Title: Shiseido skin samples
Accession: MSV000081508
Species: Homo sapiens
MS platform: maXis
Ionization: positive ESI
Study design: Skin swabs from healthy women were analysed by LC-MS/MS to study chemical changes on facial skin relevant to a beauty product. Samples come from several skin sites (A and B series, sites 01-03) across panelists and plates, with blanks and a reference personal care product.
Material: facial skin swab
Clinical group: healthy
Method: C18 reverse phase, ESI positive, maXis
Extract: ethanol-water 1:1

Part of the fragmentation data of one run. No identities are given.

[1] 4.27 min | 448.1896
174.077/5126
196.129/5378
209.137/3971
223.105/4022
226.901/7741
229.068/4823
244.907/5429
251.084/4372
271.931/5728
287.141/4574
305.847/5880
332.869/4372
347.794/5025
359.895/4022
369.835/6634
373.893/3971
374.809/5728
391.855/7741
392.817/7842
398.996/4271
412.874/4321
427.831/9999
430.892/4321
432.869/7488
433.150/4924
437.221/5829
440.240/6735
442.119/4974

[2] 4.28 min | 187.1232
121.028/456
134.938/503
143.986/533
152.956/859
155.107/344
161.990/716
170.965/1748
187.122/9999

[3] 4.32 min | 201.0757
139.960/1003
145.979/1344
176.979/816
182.986/1122
184.941/1599
192.063/561
201.072/9999

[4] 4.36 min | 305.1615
93.070/9233
143.102/5306
176.896/7691
186.053/5770
194.909/4001
207.056/5924
222.886/5000
236.106/8768
240.900/5617
241.937/8462
243.200/3845
246.944/1307
250.238/5617
260.959/4537
286.945/6537
287.936/9999
288.898/3077
296.151/6613
297.099/1538

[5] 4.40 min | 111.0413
74.977/1986
79.022/2700
88.024/3593
97.031/9999
99.012/1608
100.032/1808
100.105/424
101.030/513
102.018/2722
103.933/469

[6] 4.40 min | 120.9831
84.961/9999
102.971/3996
120.981/2273

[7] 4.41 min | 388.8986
141.091/1708
204.075/2493
238.875/1820
274.176/3779
274.884/1960
281.887/2800
285.176/2969
298.839/2268
299.091/1708
301.884/2268
314.854/3779
316.863/4004
332.865/1737
344.036/1960
348.416/2156
350.890/2744
352.385/3277
352.861/2716
353.273/1820
354.904/2829
359.854/2380
368.885/6889
368.967/3361
370.881/9999
372.716/3641
376.892/3975
386.891/4535
387.202/2380

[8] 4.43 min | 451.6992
175.146/373
186.988/608
189.164/360
201.165/425
205.004/443
214.990/946
217.162/618
232.997/918
251.009/458
271.208/441
275.007/653
293.018/428
311.034/450
349.011/418
358.249/521
367.017/979
407.332/976
409.035/893
427.043/573
431.186/2342
431.257/416
431.680/711
432.194/458
440.188/9999
440.691/4523
441.189/2263
448.753/473
449.270/696

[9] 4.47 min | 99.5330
79.019/9701
82.023/2214
88.025/7436
91.124/423
96.024/2536
97.029/9999

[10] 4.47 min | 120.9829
84.880/659
84.962/9999
86.964/231
97.028/503
102.971/4025
103.000/399
120.981/2771

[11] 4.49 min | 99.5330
79.019/4553
88.025/9999
96.010/2276
97.029/4909
97.054/469
98.030/1673

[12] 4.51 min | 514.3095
103.076/1986
117.091/1926
133.090/1935
136.093/801
147.102/2395
148.105/750
167.096/801
191.127/946
215.142/1074
223.806/844
253.914/750
265.709/844
271.918/1066
323.395/954
335.116/827
377.889/759
390.834/1279
392.379/937
398.388/921
402.844/878
409.235/972
476.838/1279
486.785/989
492.136/887
511.458/1262
511.805/878
511.968/1833
514.306/9999

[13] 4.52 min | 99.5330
79.020/3300
80.994/1451
88.025/7167
97.031/9999

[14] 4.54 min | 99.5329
79.000/1088
79.018/1311
79.048/1848
88.025/9999
88.072/358
97.031/9643

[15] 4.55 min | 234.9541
114.039/2059
193.947/2575
198.935/5014
212.968/2846
219.054/1626
229.068/2357
234.953/9999

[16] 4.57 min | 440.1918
95.091/1872
131.001/2173
149.132/1835
168.981/1760
170.995/2658
175.151/3725
187.116/2041
218.001/2059
232.998/2116
235.168/2229
237.021/1910
257.028/1686
275.014/1816
280.849/1816
289.187/1891
343.181/2472
344.169/2209
348.814/1966
350.390/2097
362.839/2023
389.212/2173
390.858/1985
421.037/2247
422.240/1985
427.228/2397
431.176/2191
431.701/1854
440.193/9999

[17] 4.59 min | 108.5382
79.020/8451
79.917/1127
86.007/9999
88.026/7675
88.056/3098
89.963/8100
90.987/1127
97.029/8100

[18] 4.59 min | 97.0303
78.991/9999

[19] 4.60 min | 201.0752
141.090/853
141.957/785
154.066/271
182.965/934
184.974/325
187.145/1394
191.943/1719
193.032/1136
201.073/9999

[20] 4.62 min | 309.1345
109.096/254
145.050/798
194.906/1503
202.113/971
204.940/197
221.924/1098
223.885/971
224.883/451
225.888/821
233.938/254
241.904/1492
243.889/578
249.147/1064
256.883/716
261.917/740
265.888/497
273.887/543
274.875/1468
281.913/1376
299.914/1144
303.161/751
307.163/1606
309.130/9999

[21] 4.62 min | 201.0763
91.058/195
98.974/155
124.010/553
166.955/195
180.195/1123
183.958/667
191.124/740
193.238/195
196.044/675
201.072/9999

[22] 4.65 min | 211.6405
98.977/340
98.990/494
124.017/296
135.121/332
178.046/304
178.131/462
180.133/369
182.092/421
182.119/506
183.137/494
183.174/267
184.178/482
189.086/421
191.124/1600
200.131/9999
200.172/867
200.204/502
201.132/320
202.126/271
209.136/7226
209.263/389

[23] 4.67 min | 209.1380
98.980/1893
139.932/2695
149.059/2093
156.997/245
163.027/1448
164.924/1826
188.968/2093
190.938/1091
190.971/267
191.126/2428
191.952/1448
198.089/1804
200.127/9999
209.136/7861

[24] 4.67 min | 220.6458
90.980/2510
108.124/697
149.028/3623
164.087/3518
177.054/2578
182.093/2822
184.970/1359
199.929/3798
200.131/9999
200.946/4182
209.098/1950
209.133/2856
209.898/1080
211.091/3484
217.094/3972
218.136/2683
219.031/6308
219.056/1463
219.110/1811

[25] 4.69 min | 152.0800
115.999/6844
120.055/6929
124.979/7282
129.063/9999
138.022/6754
141.074/9381
150.073/2894

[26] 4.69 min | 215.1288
105.055/9999
173.013/2221
174.970/837
190.919/1416
212.120/2054

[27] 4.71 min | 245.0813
174.972/812
184.898/812
185.906/885
193.115/1040
199.037/620
212.924/675
213.084/1086
217.047/867
224.126/675
231.929/730
245.082/9999

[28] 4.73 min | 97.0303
79.002/9999

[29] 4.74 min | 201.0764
163.959/2055
176.982/1136
182.934/1622
182.977/970
184.961/345
191.124/1265
191.941/1328
201.075/9999

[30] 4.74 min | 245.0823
176.897/1692
193.942/2752
196.975/1242
204.000/1264
205.907/2144
207.017/2144
210.958/1896
214.112/1129
222.011/1670
223.013/1716
223.120/1489
229.164/632
233.279/835
234.124/2752
239.934/1692
243.063/993
245.079/9999

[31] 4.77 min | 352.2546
167.086/702
184.062/2107
186.060/702
195.099/514
210.067/723
245.157/765
267.862/524
272.846/828
272.885/755
273.175/252
279.853/849
286.855/472
290.894/555
294.188/514
301.136/1195
306.176/985
314.887/1855
316.186/555
321.143/535
331.036/1142
332.887/524
334.239/1551
334.288/1090
335.166/430
341.007/419
350.078/608
350.181/734
352.252/9999

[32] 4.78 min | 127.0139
98.974/5849
99.004/7548
107.973/9057
109.002/6664
114.046/8051
118.007/9999
120.979/8363
120.991/4968

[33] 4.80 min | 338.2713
135.114/556
137.104/663
181.098/412
251.068/556
263.914/488
270.878/678
272.886/366
288.893/793
290.914/412
301.058/480
302.887/343
308.902/907
318.926/396
320.900/488
327.878/678
338.267/9999

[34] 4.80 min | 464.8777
103.076/3576
210.118/2946
264.129/3510
273.116/3078
297.848/3376
305.683/2780
332.866/4204
349.906/2981
350.882/5131
359.263/2846
365.873/3012
370.889/5034
376.164/5165
388.865/2881
392.816/4702
392.848/3078
396.781/3542
398.860/2946
405.854/3310
410.124/2915
421.180/4204
428.849/7651
444.352/3376
445.184/4338
446.867/9999
446.916/2780
447.863/4272
463.218/3808

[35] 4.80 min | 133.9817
102.091/2484
107.961/3479
133.979/9999

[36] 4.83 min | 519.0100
103.078/7519
131.114/3662
133.092/3662
191.128/3149
205.116/3662
229.924/2951
231.157/4253
245.890/3581
247.930/6259
318.320/4016
350.870/4370
353.860/3503
397.217/3701
404.499/3464
407.768/3701
451.513/4172
454.130/4094
474.291/3818
490.872/3503
498.254/2951
498.496/9999
498.602/4331
499.562/4292
502.315/3266
507.505/5156
510.011/4094
516.503/6181
516.629/3071

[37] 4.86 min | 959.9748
97.031/1196
217.087/793
313.113/815
324.149/751
338.265/1185
387.140/688
441.937/1196
451.202/720
502.098/646
588.698/1037
636.794/942
662.710/1227
707.959/1132
712.814/1016
780.725/825
812.585/783
825.336/1260
828.224/783
847.291/762
856.094/751
857.201/1460
861.622/751
865.950/857
868.622/783
897.326/910
931.585/804
936.676/1016
959.975/9999

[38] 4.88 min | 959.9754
265.111/6212
314.160/8229
332.858/6773
342.170/4840
366.155/6291
417.161/4274
490.114/7904
490.526/4759
540.730/8873
557.205/3952
602.308/4193
623.986/5243
654.698/8470
676.697/5405
720.661/9999
731.348/5887
754.587/7982
767.133/6050
780.311/5725
798.663/8145
799.630/5081
804.671/5324
828.867/4596
844.018/4840
858.636/5966
866.939/5162
893.130/5243
900.789/5405

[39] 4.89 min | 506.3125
103.076/2925
117.092/1564
129.091/517
133.087/1356
147.104/1649
158.094/762
161.118/702
177.116/823
199.092/603
224.139/504
234.970/698
253.165/612
265.938/710
267.180/538
268.170/564
320.872/482
359.879/676
382.856/495
391.851/508
419.041/521
431.821/517
458.241/517
459.526/612
466.272/547
503.301/616
503.819/1064
506.306/9999

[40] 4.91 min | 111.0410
79.020/8871
88.024/9999
98.026/5024

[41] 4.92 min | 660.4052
103.077/1324
117.092/1136
145.103/493
147.100/647
177.110/424
237.144/377
265.170/416
303.875/373
321.229/399
343.207/493
349.870/377
353.192/682
362.850/407
374.810/463
411.791/381
437.828/467
474.164/369
529.279/386
537.792/411
575.375/424
598.219/450
622.752/442
633.673/501
656.368/433
657.376/716
657.898/862
658.405/1183
660.396/9999

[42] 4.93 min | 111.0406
78.001/2846
79.019/5112
83.064/2644
88.023/9999
91.028/5214
97.031/6244
99.015/2971
100.034/2544
109.040/2871

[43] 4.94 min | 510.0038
87.049/2749
89.060/3540
133.089/3767
153.089/2749
177.111/3625
229.079/2522
257.137/3881
259.019/2549
359.235/3059
368.781/3681
404.486/3513
413.809/3115
451.495/2578
454.805/3003
454.930/3003
478.663/3315
479.802/3230
481.123/3371
486.754/4448
490.798/3342
498.496/9999
498.997/2634
502.030/3230
506.801/3230
507.293/8808
507.351/2690
507.499/9799
508.008/4589

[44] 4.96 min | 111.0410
74.979/9999
87.003/8969
88.022/7939
102.034/7353

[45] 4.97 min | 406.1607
232.935/7572
243.863/2075
268.069/2296
270.184/3952
282.167/3244
288.182/6689
300.184/3288
310.235/2472
311.889/2915
318.207/2802
326.199/5185
327.204/2671
332.876/3112
334.887/2207
337.884/2296
344.211/9999
346.244/3576
361.186/2561
362.223/6113
365.027/2846
366.320/2274
368.877/2494
369.874/2450
381.212/2583
386.891/2075
388.899/2583
389.868/3576
406.159/2539

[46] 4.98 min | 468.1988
223.190/126
250.152/132
252.164/759
253.172/124
264.160/335
270.174/923
282.174/881
288.186/875
300.185/1389
306.195/233
318.197/451
326.216/167
344.219/355
362.218/371
370.224/763
386.202/535
387.213/134
388.237/2505
389.241/334
390.251/249
406.253/131
450.183/9999
450.367/129
450.402/148
451.189/1938
452.182/677
453.184/178
468.196/5942

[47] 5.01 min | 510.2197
103.076/1765
127.114/1161
159.098/1335
205.021/1243
227.024/1185
270.174/1219
288.189/1324
294.890/1440
300.186/1847
329.215/1208
344.210/1567
362.226/1881
388.247/1510
389.242/2044
403.433/1301
434.788/1255
450.183/9999
451.189/4077
457.203/1185
468.199/8222
472.808/1312
475.147/1335
491.824/1196
494.219/1185
498.489/3867
501.491/1324
507.496/7944
508.006/2287

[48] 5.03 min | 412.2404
143.108/167
150.110/560
151.112/179
166.159/195
226.217/9999
227.220/1327
229.111/195
238.096/185
258.108/169
302.121/250
314.887/177
324.314/179
332.281/7597
333.292/1074
334.291/157
335.281/177
336.859/151
350.858/161
358.810/157
368.888/256
373.069/179
382.712/210
383.370/197
385.350/224
392.225/256
409.901/163
410.265/191
412.246/238

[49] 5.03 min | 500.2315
90.064/119
133.086/290
177.116/112
193.039/130
211.051/187
213.151/91
226.216/609
270.244/151
275.010/161
328.835/89
332.220/165
345.216/146
374.713/88
380.272/309
380.319/150
381.278/414
393.435/100
396.263/122
420.272/665
420.347/96
421.281/94
426.272/98
447.495/88
494.207/252
497.200/95
497.219/90
498.205/1136
500.226/9999

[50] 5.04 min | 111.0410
88.022/9999
97.028/4714

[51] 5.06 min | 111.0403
88.025/8661
99.009/1237
100.031/9999
